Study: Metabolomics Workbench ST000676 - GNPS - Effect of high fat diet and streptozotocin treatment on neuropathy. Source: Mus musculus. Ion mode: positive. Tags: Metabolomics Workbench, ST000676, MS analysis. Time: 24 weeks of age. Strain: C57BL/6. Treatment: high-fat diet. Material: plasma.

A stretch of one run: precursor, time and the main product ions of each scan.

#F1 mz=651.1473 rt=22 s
133.0814 29
542.1285 96
557.1696 30
592.1271 162
615.1620 999
615.2108 47
615.2266 31
616.1511 63
633.2389 224
634.2554 48

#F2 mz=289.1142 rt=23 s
61.9976 66
87.9749 25
96.9219 20
105.0030 397
112.8947 296
114.8927 157
138.9387 24
149.0182 40
172.8484 34
206.9682 23
206.9819 67
207.0127 90
207.0446 23
213.0538 20
230.8088 20
245.1191 21
272.1564 20
289.1125 999

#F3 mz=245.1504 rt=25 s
61.0421 187
69.0709 411
71.0882 76
80.9497 226
104.9922 175
111.1161 239
112.8948 84
139.1115 999
156.1376 232
157.1226 339
162.9537 84
182.1169 74
184.1381 74
185.1173 118
186.9960 114
199.1439 291
202.1440 91
227.1387 526

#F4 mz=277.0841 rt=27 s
96.9267 13
111.0080 9
112.8958 330
136.9411 21
155.0576 12
157.0502 15
195.0405 42
203.1100 8
216.9144 8
217.0838 10
219.1748 35
277.0819 999

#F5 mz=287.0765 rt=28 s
78.9553 40
114.8922 24
122.9250 62
122.9646 106
136.9416 126
201.0880 61
202.9715 47
203.1406 38
204.9218 63
204.9657 253
205.0794 33
217.0194 29
218.9406 61
227.0448 41
227.0845 41
242.9623 107
245.1553 41
287.0793 999

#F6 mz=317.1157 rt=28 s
90.9786 7
135.0797 8
136.9396 242
218.9420 120
234.9167 49
256.9847 16
300.1491 10
317.1149 999

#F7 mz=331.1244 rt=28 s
104.9925 875
271.1031 999
331.1250 776

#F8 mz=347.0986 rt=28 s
120.9663 999
287.0775 880
329.2166 22
347.0991 571

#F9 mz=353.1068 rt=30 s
87.9761 37
96.9230 10
104.9924 91
112.8933 19
120.9623 11
152.9640 26
184.1034 19
270.9895 18
271.1025 393
292.9505 10
293.0844 487
293.1552 10
311.0881 31
353.1037 999

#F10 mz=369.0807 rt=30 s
105.0687 26
112.8964 12
114.8943 9
120.9667 16
269.0830 11
279.0111 31
287.0428 18
287.0827 82
287.1261 63
287.1483 23
301.1382 112
309.0602 43
309.0953 16
309.1395 14
310.0945 18
325.0038 25
337.1301 15
369.0803 999

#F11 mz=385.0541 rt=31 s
120.9645 10
136.9381 206
158.9109 10
255.0328 7
287.0850 14
303.0516 239
303.1173 234
303.1544 25
317.1181 45
323.9923 17
324.9444 13
325.0304 136
325.1010 30
325.1167 35
343.1207 24
367.9980 18
368.1956 7
385.0533 999

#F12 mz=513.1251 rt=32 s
287.0752 242
287.1586 44
437.1931 35
450.9822 5
451.0580 5
451.0843 6
453.1671 165
455.1671 56
472.1249 7
477.1716 10
513.1279 999

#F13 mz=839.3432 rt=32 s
425.1361 576
453.1671 999
839.3418 118

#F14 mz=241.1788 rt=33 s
54.9885 26
98.9760 999
105.0384 31
107.0820 21
135.1145 32
140.0011 451
149.1319 29
150.0271 37
157.0912 20
158.9941 330
159.0340 90
167.1459 26
180.9769 235
181.1356 27
200.0199 159
200.0588 61
223.1637 36
241.1762 970

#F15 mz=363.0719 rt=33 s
114.8944 26
136.9393 999
258.0349 54
284.0163 24
302.0235 104
303.0511 265
303.1190 47
346.0165 321
363.0696 267

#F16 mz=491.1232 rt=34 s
162.9548 46
265.1148 57
357.0496 90
409.1635 999
429.0337 27
431.0975 21
431.1380 33
431.1617 29
491.1227 548

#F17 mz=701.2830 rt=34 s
437.1931 350
453.1689 999
455.1701 25
475.1494 26
581.2399 52
701.2833 348

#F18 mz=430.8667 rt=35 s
105.0697 49
119.0853 92
120.0890 24
133.0643 878
135.0817 50
147.0680 23
279.1264 220
280.1274 30
281.1457 21
297.1317 999
413.2106 51
414.1879 28
414.2124 27
415.2088 230

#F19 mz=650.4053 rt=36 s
119.0841 50
135.0808 15
203.1419 16
219.1733 557
281.1355 18
415.2091 229
432.2414 67
437.1943 47
438.1964 17
453.1570 20
454.1765 26
650.4037 999

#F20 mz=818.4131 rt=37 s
119.0855 104
135.0802 27
267.1227 23
281.1390 65
387.1798 309
404.2065 168
415.2114 999
432.2378 481
818.4125 260

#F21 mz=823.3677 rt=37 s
409.1621 277
437.1936 999
823.3660 335

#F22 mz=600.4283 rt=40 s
99.1113 25
104.1070 39
119.0880 28
124.9962 17
169.1929 33
184.0759 101
186.1166 23
186.1625 37
186.2182 170
258.1080 23
415.1954 29
538.1243 26
541.2326 59
582.2831 20
582.3206 105
582.3495 14
598.4175 21
600.4265 999

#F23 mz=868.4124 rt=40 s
453.1673 999
454.1719 989

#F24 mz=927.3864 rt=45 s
453.1605 129
513.1257 48
513.1807 999
867.3658 444
927.3870 643

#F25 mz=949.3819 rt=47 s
437.1907 46
453.1657 952
475.1491 354
535.1669 618
889.3458 999
949.3693 448

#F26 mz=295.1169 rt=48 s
105.0690 165
109.0295 45
109.0977 39
133.0644 999
135.1197 48
151.0769 83
151.1138 79
175.1090 38
179.1421 59
203.1077 50
207.1359 52
221.1164 61
222.1157 52
249.2171 65
259.2092 43
277.1035 178
277.2171 521
295.1154 742

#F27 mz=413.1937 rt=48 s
89.0569 31
105.0713 47
111.0436 29
119.0859 75
129.0548 39
133.0652 818
133.0887 40
151.0735 35
199.1100 31
227.1093 44
263.1316 225
279.1220 598
283.1735 31
395.1766 36
395.1967 57
395.3119 51
396.3030 126
413.1971 999

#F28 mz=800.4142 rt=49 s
119.0857 90
281.1385 57
313.1204 106
369.1824 557
386.2082 336
397.1996 20
415.2132 999
432.2384 256
800.4180 298

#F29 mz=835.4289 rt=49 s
287.1469 21
420.2081 41
421.2204 999
437.1952 181
835.4248 652

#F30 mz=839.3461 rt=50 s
425.1467 524
453.1689 999
455.1698 39
839.3587 391

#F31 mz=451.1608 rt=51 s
119.0862 11
147.0214 12
165.0312 17
175.0152 46
227.0452 9
231.0808 17
275.0678 31
321.0180 9
331.1309 162
339.0399 24
369.1860 12
377.0941 75
387.1925 73
395.1029 211
410.1797 17
433.1575 79
434.1830 51
451.1612 999

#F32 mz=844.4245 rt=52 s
119.0868 79
133.0657 37
135.0809 30
263.1285 127
279.1226 201
281.1376 51
395.1878 65
413.1973 782
415.2124 999
429.2308 29
430.2210 211
430.2444 45
432.2390 343
437.1924 119
438.2001 138
453.1674 31
454.1736 66
844.4243 478

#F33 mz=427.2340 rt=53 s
59.0628 216
89.0585 8
119.0867 28
133.0636 5
280.2393 6
283.1848 15
284.1728 15
307.1607 6
345.0050 6
410.3002 7
410.3251 33
427.2365 999

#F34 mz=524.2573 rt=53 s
331.1297 106
377.0906 52
387.1908 78
395.1028 176
433.1525 88
451.1648 999
507.2260 80
524.2568 217

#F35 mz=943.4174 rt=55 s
437.1929 208
438.1992 25
473.1468 530
529.2086 999
943.4134 724

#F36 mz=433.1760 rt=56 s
107.0855 36
119.0857 464
120.0890 274
129.0551 22
133.0646 72
134.0681 44
135.0803 203
136.0837 121
147.0654 21
281.1393 106
282.1425 183
398.2045 36
415.2137 49
416.2159 999

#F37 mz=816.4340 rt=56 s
119.0857 80
133.0657 73
135.0817 22
235.1446 31
251.1276 468
281.1385 58
339.2035 22
385.1958 361
402.2280 267
415.2093 999
419.1775 38
432.2384 326
816.4304 306

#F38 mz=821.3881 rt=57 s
407.1837 815
437.1942 999
453.1676 115
821.3871 562

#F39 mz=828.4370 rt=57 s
119.0858 135
263.1263 171
281.1401 32
372.3210 55
397.2029 896
414.2285 999
415.2141 428
432.2373 225
437.1908 44
438.1992 54
444.2469 20
529.2109 24
828.4365 341

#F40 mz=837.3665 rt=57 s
421.2000 42
422.2066 56
423.1560 775
423.2160 26
437.1951 68
438.1919 69
439.1959 51
453.1677 999
837.3750 467

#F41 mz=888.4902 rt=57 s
119.0853 123
161.1315 21
261.1122 229
263.1271 255
281.1305 20
323.1867 28
397.2018 101
415.2121 152
432.2383 103
439.2485 715
456.2713 22
457.2606 183
473.2634 91
474.2841 999
888.4910 637

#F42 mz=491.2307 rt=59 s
59.0626 150
119.0834 7
120.0960 11
280.1346 6
311.1961 5
322.1706 7
340.1958 11
409.1901 15
413.1789 6
429.1641 23
430.9847 5
431.2083 6
432.2238 23
474.2954 13
491.2316 999

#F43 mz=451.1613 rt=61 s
119.0838 99
120.0885 65
165.0297 41
173.0777 24
175.0152 74
275.0689 25
303.1161 23
313.1216 26
321.0261 36
331.1283 240
339.0369 50
377.0898 101
387.1972 83
391.1767 35
395.1015 440
433.1516 93
434.1822 410
451.1658 999

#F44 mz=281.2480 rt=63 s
95.0862 35
107.0840 38
121.0272 41
122.0300 36
123.0367 40
133.0645 62
135.0792 38
147.1179 29
149.0230 546
150.0258 751
151.0283 999
205.0842 56
206.0894 85
207.0910 168
245.2251 37
253.2554 50
263.2335 66
281.2480 274

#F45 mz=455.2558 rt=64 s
59.0627 305
263.1317 9
453.7292 6
455.2520 999

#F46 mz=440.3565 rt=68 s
89.0599 61
102.1263 26
119.0834 59
120.0841 15
133.0855 57
177.1114 46
180.9856 21
185.1912 16
229.2135 26
239.1482 33
271.1271 13
273.1558 13
283.1759 233
289.1486 21
405.2936 35
423.2320 31
423.3331 430
440.3542 999

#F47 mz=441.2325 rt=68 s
59.0619 134
59.0733 23
89.0580 51
89.0665 35
119.0859 349
133.0641 51
133.0829 73
145.0996 36
283.1681 87
284.1783 228
381.1180 58
383.3045 87
424.2281 69
424.3347 355
441.2367 999

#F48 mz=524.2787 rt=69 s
119.0827 12
145.1063 20
184.0710 53
185.0773 23
186.0763 46
219.1844 20
331.1242 18
339.0526 10
352.2601 36
377.0907 22
383.2574 213
395.1020 17
395.1287 11
451.1617 152
481.2448 33
506.2749 81
507.2240 38
524.2764 999

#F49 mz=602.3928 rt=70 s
184.0731 305
526.3303 39
544.3413 999
602.3937 179

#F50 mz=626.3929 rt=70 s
184.0731 160
550.3309 71
568.3409 999
626.3951 136

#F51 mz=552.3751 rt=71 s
104.1093 22
184.0728 127
476.3170 63
494.3256 999
552.3726 191

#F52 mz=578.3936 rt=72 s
184.0733 293
502.3321 40
507.2506 21
520.3408 999
531.2494 25
566.3224 68
578.3949 163

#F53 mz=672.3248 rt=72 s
104.1075 35
385.2822 21
509.2060 226
531.2478 374
590.3214 999
599.2471 28
612.3074 130
614.1959 32
655.3195 191
672.3223 841

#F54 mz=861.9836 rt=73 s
104.1090 43
507.2562 74
531.2452 206
532.2579 27
566.3184 408
567.3308 41
590.3247 999
591.3050 77
861.9880 334

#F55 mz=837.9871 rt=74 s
104.1079 32
146.9818 22
184.0718 38
383.2568 37
385.2772 24
483.2463 61
507.2519 300
508.2621 34
531.2471 150
542.3185 524
544.3302 72
544.3485 38
566.3221 999
567.3282 34
568.3450 117
590.3204 650
591.3247 26
837.9854 642

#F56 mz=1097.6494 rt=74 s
507.2643 18
520.3297 32
542.3195 99
543.3250 19
544.3414 94
566.3246 165
567.3307 17
568.3361 49
569.3365 18
590.3192 91
1039.6736 182
1061.6517 49
1061.6918 17
1083.6389 28
1085.6660 336
1086.6481 28
1087.6849 91
1097.6458 999

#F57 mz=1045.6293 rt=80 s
184.0720 34
502.3298 22
520.3404 999
526.3325 22
544.3407 849
568.3401 62
1045.6300 871

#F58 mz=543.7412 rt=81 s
86.0974 41
104.1076 261
124.9994 56
166.0622 20
184.0730 999
258.1103 37
483.2507 45
484.2529 239
520.3397 36
526.3314 646

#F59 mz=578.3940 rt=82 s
104.1064 24
184.0726 106
502.3280 71
520.3399 999
578.3931 137

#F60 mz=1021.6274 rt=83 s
496.3384 77
502.3285 22
520.3392 999
544.3388 181
1021.6268 615

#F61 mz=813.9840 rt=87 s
104.1059 54
184.0708 33
400.3384 63
459.2513 32
483.2495 220
507.2492 143
518.3298 91
519.3261 24
520.3455 61
542.3230 999
543.3047 35
543.3398 40
544.3394 98
566.3222 657
567.3232 43
568.3325 114
568.3602 38
590.3069 27

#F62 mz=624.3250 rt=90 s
104.1066 53
184.0741 488
337.2679 37
461.2080 290
483.2475 327
496.3411 271
497.3408 69
503.1726 50
503.1946 94
518.3171 93
534.2819 77
542.3238 999
562.1936 99
562.2336 157
564.2330 101
564.2924 158
568.3229 120
624.3243 988

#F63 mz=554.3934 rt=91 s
104.1073 24
184.0731 208
478.3297 82
496.3402 999
554.3940 142

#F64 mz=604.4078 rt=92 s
184.0725 130
528.3486 54
546.3568 999
604.4092 184

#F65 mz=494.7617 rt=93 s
104.1117 328
117.0092 39
184.0721 999
453.1620 304
477.2471 78
478.3376 312

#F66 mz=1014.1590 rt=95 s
459.2466 235
460.2563 47
496.3458 31
518.3231 999
519.3258 375
599.4387 21
991.6795 45
1014.1572 926

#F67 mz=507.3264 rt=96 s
104.1066 62
184.0736 175
313.2729 56
459.2452 396
462.2879 31
478.3271 102
496.3398 999
507.3271 286

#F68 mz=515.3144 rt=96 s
86.0981 10
104.1075 78
162.9454 17
184.0737 11
240.1017 15
313.2747 32
316.9496 10
329.2028 6
419.1854 16
419.2462 6
431.1883 37
475.2121 16
476.7684 7
478.2621 23
478.3257 140
485.7747 60
513.6735 13
515.3140 999

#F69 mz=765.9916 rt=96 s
104.1064 21
459.2475 200
518.3216 999
519.3250 38
765.9869 230

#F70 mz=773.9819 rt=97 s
104.1056 83
184.0703 34
459.2495 164
460.2602 39
475.2239 248
496.3221 50
496.3488 57
518.3192 384
518.3605 20
534.2995 999
611.1720 22
616.1910 30
773.9849 224

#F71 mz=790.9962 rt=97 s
104.1082 25
459.2490 163
496.3534 20
509.2565 96
510.3633 20
518.3200 999
519.3275 32
568.3373 434
591.3482 61
591.3687 89
790.9975 379

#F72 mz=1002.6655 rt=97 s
496.3393 224
518.3232 98
991.6729 999
992.6807 91
1002.6594 945

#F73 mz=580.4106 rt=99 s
184.0738 395
504.3448 43
522.3571 999

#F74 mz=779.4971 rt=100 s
104.1070 36
184.0757 22
459.2500 242
460.2468 82
478.3262 21
485.2641 96
485.2839 21
486.2565 22
496.3459 56
518.3195 999
519.3224 458
544.3410 444
545.3412 204
546.3459 44
719.4375 36
779.5013 567
